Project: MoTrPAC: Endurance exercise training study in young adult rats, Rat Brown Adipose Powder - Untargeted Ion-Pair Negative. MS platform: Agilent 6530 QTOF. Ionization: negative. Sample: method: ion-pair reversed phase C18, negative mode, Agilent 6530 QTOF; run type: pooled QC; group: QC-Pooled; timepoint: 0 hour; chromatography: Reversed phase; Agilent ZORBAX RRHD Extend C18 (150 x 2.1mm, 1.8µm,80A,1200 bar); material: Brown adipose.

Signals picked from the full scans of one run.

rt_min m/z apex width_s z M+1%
4.69 349.065 4.3e3 8 - -
4.69 422.037 3.1e3 10 - -
4.69 413.094 3.0e3 11 - -
4.69 518.153 2.9e3 8 - -
4.69 372.992 2.9e3 7 - -
4.69 431.068 2.9e3 11 - -
4.69 541.205 2.7e3 4 - -
4.69 513.069 2.3e3 8 - -
4.71 404.064 4.0e3 11 - -
4.72 322.061 5.7e3 10 - -
4.72 504.041 3.3e3 11 1 39
4.76 159.941 2.6e3 36 - -
4.76 318.976 2.1e3 58 - -
4.77 476.966 2.3e3 22 - -
4.79 511.952 2.8e3 45 - -
4.81 146.046 2.3e3 5 - -
4.84 456.996 2.6e3 59 - -
4.86 308.099 8.2e3 12 1 16
4.86 408.023 2.8e3 11 - -
4.87 492.945 2.2e3 47 - -
4.87 611.923 2.2e3 23 - -
4.89 447.922 4.7e3 41 - -
4.92 398.982 4.5e3 43 - -
4.92 410.939 3.0e3 26 1 29
4.94 645.089 4.4e3 12 - -
4.94 383.115 2.7e3 8 - -
4.96 365.919 7.8e3 41 1 23
4.96 574.946 2.3e3 60 - -
4.96 627.017 2.3e3 13 - -
4.97 975.208 6.0e3 8 1 33
4.97 997.190 2.8e3 7 1 35
4.97 531.922 2.3e3 61 - -
4.97 612.115 2.3e3 9 - -
4.99 569.103 9.7e3 9 1 24
4.99 774.167 4.7e3 8 1 47
4.99 660.055 2.6e3 12 1 38
5.01 286.060 9.6e3 8 1 14
5.01 603.040 3.2e3 11 - -
5.01 449.917 3.0e3 35 - -
5.01 491.964 2.4e3 46 - -
5.01 390.964 2.2e3 37 - -
5.02 347.946 4.9e3 41 - -
5.02 385.986 2.2e3 8 - -
5.04 368.923 2.6e3 41 - -
5.07 199.851 2.2e3 65 - -
5.11 422.997 2.6e3 27 - -
5.11 201.958 2.2e3 61 - -
5.12 134.896 2.3e3 7 - -
5.16 118.925 4.2e3 36 - -
5.16 525.006 3.9e3 8 - -
5.17 448.066 3.8e3 8 - -
5.17 463.024 3.5e3 5 1 48
5.19 447.062 3.9e3 14 - -
5.21 526.009 3.0e3 8 - -
5.22 236.972 5.7e3 64 - -
5.24 141.017 7.6e3 62 - -
5.24 316.979 4.2e3 42 - -
5.26 340.995 2.4e3 31 - -
5.26 407.016 2.2e3 8 - -
5.27 529.925 4.2e3 44 - -
5.27 434.951 2.8e3 38 - -
5.27 516.956 2.5e3 27 - -
5.29 312.078 5.6e3 10 - -
5.29 232.976 4.3e3 36 - -
5.29 428.018 2.8e3 10 - -
5.29 557.985 2.5e3 12 - -
5.31 134.047 6.4e3 10 - -
5.31 267.935 5.8e3 43 - -
5.31 544.980 4.6e3 9 1 33
5.31 251.975 4.6e3 40 - -
5.31 480.989 2.8e3 13 - -
5.31 455.995 2.6e3 60 - -
5.32 467.035 4.7e3 9 1 27
5.32 435.965 3.3e3 45 - -
5.32 543.020 3.1e3 8 - -
5.32 353.963 2.3e3 49 - -
5.34 130.944 9.4e3 30 - -
5.34 679.194 3.0e3 7 1 33
5.34 59.015 3.0e3 14 - -
5.34 289.883 2.5e3 21 - -
5.34 413.984 2.3e3 40 - -
5.37 372.099 4.0e3 11 - -
5.37 132.924 3.4e3 40 - -
5.37 432.982 2.9e3 4 1 47
5.37 415.061 2.7e3 4 - -
5.42 293.018 3.9e3 10 - -
5.42 451.038 3.5e3 6 - -
5.42 195.051 2.9e3 6 - -
5.42 283.930 2.9e3 8 - -
5.42 427.963 2.3e3 7 - -
5.44 323.979 7.2e3 6 1 21
5.44 326.987 6.5e3 7 1 17
5.44 247.964 6.2e3 8 1 19
5.44 345.961 5.4e3 6 - -
5.44 399.031 4.6e3 5 - -
5.44 369.036 3.7e3 6 - -
5.44 250.972 3.7e3 8 - -
5.44 335.979 3.3e3 6 - -
5.44 481.998 3.3e3 5 - -
5.44 463.024 3.1e3 5 - -
5.46 483.031 6.6e3 4 - -
5.46 429.959 4.6e3 5 - -
5.46 340.938 3.3e3 5 - -
5.46 377.049 3.1e3 5 - -
5.49 397.104 5.1e3 7 - -
5.49 263.038 3.0e3 5 - -
5.49 353.067 2.4e3 8 - -
5.49 421.946 2.2e3 9 - -
5.52 431.055 7.0e3 5 - -
5.52 515.058 2.6e3 5 - -
5.52 464.996 2.3e3 7 - -
5.54 431.027 6.2e3 7 - -
5.54 461.987 6.0e3 6 1 26
5.54 431.977 3.9e3 6 - -
5.54 401.047 3.6e3 5 - -
5.54 404.976 2.6e3 6 - -
5.54 412.958 2.5e3 6 - -
5.56 874.041 9.9e3 5 1 45
5.56 1133.121 8.9e3 5 - -
5.56 1139.139 8.1e3 5 1 35
5.56 859.077 7.7e3 5 1 24
5.56 645.052 7.2e3 6 1 24
5.56 371.007 6.9e3 8 - -
5.56 865.094 5.4e3 5 1 29
5.56 403.982 5.2e3 5 - -
5.56 603.004 4.7e3 6 1 29
5.56 668.991 4.5e3 5 1 24
5.56 370.969 4.0e3 6 - -
5.56 1148.086 3.9e3 4 - -
5.56 386.981 3.8e3 8 - -
5.56 1170.069 3.6e3 5 1 76
5.56 1155.103 3.5e3 5 1 38
5.56 877.050 3.1e3 5 1 32
5.56 1173.074 3.1e3 4 - -
5.56 621.977 2.7e3 6 1 35
5.56 896.022 2.4e3 5 1 71
5.56 355.961 2.4e3 5 - -
5.57 445.992 1.1e4 7 - -
5.57 388.979 8.5e3 7 1 14
5.57 456.059 7.2e3 6 - -
5.57 385.972 5.8e3 6 - -
5.57 747.049 5.0e3 5 - -
5.57 752.085 3.7e3 4 - -
5.57 167.997 2.8e3 5 - -
5.57 493.090 2.8e3 6 - -
5.57 405.977 2.8e3 7 - -
5.57 1043.080 2.5e3 4 - -
5.57 651.068 2.3e3 7 - -
5.59 473.002 8.1e3 7 - -
5.59 478.040 3.6e3 5 - -
5.59 362.291 3.1e3 5 - -
5.59 467.974 2.9e3 8 - -
5.59 560.177 2.9e3 10 - -
5.59 214.988 2.8e3 8 - -
5.59 442.074 2.6e3 6 - -
5.59 318.999 2.4e3 8 - -
5.61 433.177 4.4e3 5 - -
5.61 453.011 2.7e3 11 - -
5.61 391.167 2.4e3 5 - -
5.64 304.078 5.3e3 4 - -
5.64 448.114 3.3e3 7 - -
5.66 409.069 2.5e3 4 - -
5.67 607.107 4.9e3 6 - -
5.67 502.974 3.4e3 6 - -
5.67 374.992 2.9e3 15 - -
5.69 135.030 6.5e3 6 - -
5.69 99.926 4.7e3 9 - -
5.69 425.029 4.3e3 7 - -
5.69 466.045 4.2e3 4 - -
5.69 105.020 3.7e3 6 - -
5.69 424.094 3.1e3 4 - -
5.69 540.018 2.5e3 6 - -
5.69 514.970 2.3e3 5 - -
5.69 491.965 2.2e3 18 - -
5.69 509.963 2.2e3 4 - -
5.71 399.028 1.1e4 6 1 24
5.71 141.017 1.1e4 6 - -
5.71 475.010 8.4e3 5 1 31
5.71 521.047 8.2e3 5 - -
5.71 132.924 8.1e3 8 - -
5.71 589.106 7.8e3 4 - -
5.71 481.955 7.2e3 9 - -
5.71 554.984 7.1e3 6 1 32
5.71 380.029 6.1e3 6 - -
5.71 464.034 6.0e3 6 1 22
5.71 366.015 5.9e3 6 - -
5.71 436.939 5.2e3 6 - -
5.71 124.008 4.7e3 6 - -
5.71 397.033 4.5e3 6 - -
5.71 312.095 4.5e3 7 - -
5.71 349.012 4.3e3 6 - -
5.71 481.031 4.0e3 5 - -
5.71 639.014 4.0e3 3 - -
5.71 115.921 4.0e3 6 - -
5.71 483.955 3.6e3 6 - -
5.71 359.013 3.6e3 6 - -
5.71 563.034 3.6e3 4 - -
5.71 762.058 3.3e3 5 - -
5.71 591.104 3.2e3 4 - -
5.71 615.003 3.0e3 6 - -
5.71 597.033 2.8e3 6 - -
5.71 524.054 2.7e3 4 - -
5.71 340.993 2.6e3 11 - -
5.71 611.995 2.5e3 6 - -
5.71 510.972 2.5e3 5 - -
5.71 636.987 2.4e3 7 - -
5.71 107.037 2.4e3 5 - -
5.71 414.998 2.3e3 5 - -
5.71 216.854 2.3e3 16 - -
5.71 381.012 2.3e3 17 - -
5.71 507.033 2.3e3 4 - -
5.71 442.051 2.2e3 5 - -
5.71 416.988 2.2e3 7 - -
5.72 434.994 3.6e3 6 - -
5.72 437.049 3.2e3 5 - -
5.72 557.991 2.8e3 8 - -
5.72 357.986 2.6e3 6 - -
5.74 392.964 2.3e3 15 - -
5.76 343.028 7.8e3 6 - -
5.76 299.006 4.9e3 15 - -
5.76 304.077 3.3e3 4 - -
5.76 529.927 2.7e3 12 - -
5.77 259.007 1.2e4 5 - -
5.77 173.003 1.1e4 5 - -
5.77 249.979 9.1e3 25 1 10
5.77 276.066 4.8e3 6 - -
5.77 375.994 3.7e3 8 - -
5.77 553.138 3.4e3 5 1 39
5.77 280.990 2.9e3 4 - -
5.77 504.935 2.6e3 19 - -
5.79 367.916 3.3e3 12 - -
5.79 347.947 3.1e3 19 - -
5.79 93.046 2.4e3 5 - -
5.79 358.068 2.4e3 5 - -
5.81 189.958 5.1e3 21 - -
5.81 422.932 4.9e3 22 - -
5.81 447.923 2.6e3 18 - -
5.81 407.909 2.2e3 7 - -
5.82 171.945 2.2e3 14 - -
5.82 415.980 2.2e3 8 - -
5.84 241.013 6.4e3 6 - -
5.84 118.926 3.9e3 18 - -
5.84 264.041 2.9e3 5 - -
5.84 292.993 2.5e3 19 - -
5.86 234.977 1.1e4 10 1 12
5.86 131.945 3.0e3 5 - -
5.86 453.086 2.7e3 5 - -
5.86 211.959 2.6e3 17 - -
5.87 119.036 4.6e3 4 - -
5.87 263.995 4.1e3 18 - -
5.87 100.935 4.0e3 6 - -
5.87 61.990 3.9e3 5 - -
5.87 209.964 2.5e3 17 - -
5.87 201.958 2.3e3 19 - -
5.89 102.977 9.7e3 12 - -
5.91 448.114 6.6e3 5 1 22
5.91 591.179 3.6e3 4 - -
5.91 134.895 3.5e3 9 - -
5.91 185.013 2.4e3 5 - -
5.92 196.895 5.3e3 10 - -
5.92 462.980 4.2e3 3 - -
5.92 282.052 3.2e3 5 - -
5.92 308.099 2.9e3 7 - -
5.92 178.885 2.5e3 3 - -
5.92 378.109 2.4e3 6 - -
5.94 272.045 1.1e4 4 - -
5.94 582.068 1.1e4 5 1 16
5.94 888.630 9.5e3 4 - -
5.94 343.021 6.8e3 4 - -
5.94 680.044 6.0e3 5 - -
5.94 302.057 5.6e3 4 - -
5.94 316.035 5.5e3 5 - -
5.94 790.655 5.0e3 4 - -
5.94 759.725 4.3e3 4 - -
5.94 332.076 4.3e3 6 - -
5.94 163.025 2.8e3 5 - -
5.94 637.770 2.4e3 3 - -
5.94 857.702 2.4e3 5 - -
5.94 191.020 2.2e3 7 - -
5.96 340.011 1.2e4 5 - -
5.96 338.989 1.1e4 4 - -
5.96 285.023 9.2e3 3 1 19
5.96 240.018 7.0e3 4 - -
5.96 446.820 6.1e3 7 - -
5.96 179.998 5.0e3 5 - -
5.96 328.035 4.2e3 5 - -
5.96 124.008 3.8e3 6 - -
5.96 586.855 3.5e3 5 - -
5.96 341.960 2.6e3 5 - -
5.96 383.000 2.4e3 3 - -
5.96 437.988 2.4e3 4 - -
5.96 361.993 2.4e3 4 - -
5.96 635.770 2.2e3 5 - -
5.96 480.976 2.2e3 6 - -
5.97 488.877 6.7e3 6 - -
5.97 618.161 6.0e3 4 1 20
5.97 716.138 3.7e3 6 - -
5.97 590.095 3.3e3 4 - -
5.97 448.817 2.9e3 6 - -
5.97 459.971 2.1e3 7 - -
5.99 1061.989 1.1e4 4 - -
5.99 762.731 5.8e3 5 - -
5.99 544.797 5.3e3 6 - -
5.99 728.795 4.7e3 5 - -
5.99 510.859 3.7e3 5 - -
5.99 860.709 3.3e3 6 - -
5.99 800.003 3.0e3 7 1 21
5.99 764.731 2.9e3 6 - -
5.99 346.297 2.6e3 6 - -
5.99 836.097 2.6e3 5 - -
5.99 546.793 2.4e3 6 - -
5.99 320.826 2.2e3 5 - -
6.01 428.848 8.5e3 9 - -
6.01 646.783 6.4e3 7 - -
6.01 434.864 6.2e3 9 - -
6.01 842.736 5.9e3 6 - -
6.01 314.054 4.6e3 6 - -
6.01 198.918 3.9e3 8 - -
6.01 122.976 3.6e3 5 - -
6.01 272.088 3.5e3 4 - -
6.01 322.826 3.3e3 5 - -
6.01 237.055 3.3e3 4 - -
6.01 962.697 3.2e3 8 - -
6.01 664.755 3.0e3 6 - -
6.01 848.754 2.9e3 6 - -
6.01 882.691 2.6e3 6 - -
6.01 316.828 2.6e3 4 - -
6.01 956.676 2.3e3 8 - -
6.01 980.667 2.1e3 5 - -
6.02 388.065 5.1e3 5 - -
6.02 477.970 4.1e3 6 - -
6.02 290.089 3.7e3 5 - -
6.02 379.994 2.7e3 6 - -
6.02 256.050 2.3e3 4 - -
6.04 864.718 5.1e3 6 - -
6.04 750.777 4.7e3 7 - -
6.04 766.743 3.1e3 5 - -
6.06 456.011 1.0e4 13 1 35
6.06 137.892 7.4e3 15 - -
6.06 652.800 4.6e3 7 - -
6.06 548.808 3.0e3 10 - -
6.06 138.891 2.8e3 12 - -
6.06 554.823 2.7e3 7 - -
6.06 336.888 2.5e3 13 - -
6.06 167.013 2.3e3 5 - -
6.07 132.901 1.1e4 15 - -
6.07 99.926 3.8e3 15 - -
6.09 399.949 1.1e4 13 1 33
6.09 155.866 2.3e3 18 - -
6.10 272.794 2.4e3 11 - -
6.12 212.024 8.7e3 4 - -
6.12 393.065 6.6e3 6 - -
6.12 270.797 3.1e3 13 - -
6.12 553.139 2.9e3 6 1 27
6.12 611.144 2.3e3 23 1 43
6.12 403.944 2.1e3 13 - -
6.17 436.943 4.2e3 13 1 24
6.19 70.947 1.0e4 17 - -
6.20 72.944 7.2e3 16 - -
6.22 153.869 3.6e3 13 - -
6.22 74.941 2.3e3 9 - -
6.24 476.958 4.0e3 8 - -
6.27 356.999 8.0e3 7 - -
6.27 525.073 4.2e3 5 - -
6.27 758.970 2.4e3 6 1 26
6.29 96.970 5.7e3 6 - -
6.29 387.108 4.4e3 9 1 14
6.29 59.015 2.7e3 6 - -
6.30 639.011 8.5e3 11 - -
6.30 217.003 6.3e3 5 - -
6.30 341.025 4.9e3 5 - -
6.30 316.981 4.7e3 7 - -
6.30 378.981 4.6e3 9 1 13
6.30 654.977 2.7e3 8 1 18
6.30 823.045 2.7e3 7 1 32
6.30 921.024 2.7e3 7 1 26
6.30 660.993 2.6e3 8 - -
6.30 78.960 2.5e3 7 - -
6.30 363.009 2.2e3 5 - -
6.32 801.063 1.1e4 10 1 21
6.32 434.013 6.0e3 5 1 25
6.32 305.012 4.7e3 5 1 33
6.32 326.997 2.5e3 6 - -
6.32 915.006 2.2e3 8 - -
6.32 79.958 2.2e3 7 - -
6.34 694.045 4.4e3 7 1 31
6.34 264.016 4.3e3 4 - -
6.34 1073.004 3.4e3 6 1 34
6.35 1061.093 4.4e3 9 1 43
6.35 477.034 3.0e3 5 - -
6.35 647.028 2.5e3 4 - -
6.35 954.072 2.3e3 6 1 41
6.37 251.928 3.5e3 8 - -
6.37 383.005 2.5e3 10 - -
6.39 1010.027 1.0e4 8 1 26
6.39 188.949 2.7e3 5 - -
6.39 406.318 2.4e3 11 1 42
6.40 358.948 6.5e3 13 1 32
6.40 243.968 3.0e3 5 - -
6.40 442.044 2.9e3 5 - -
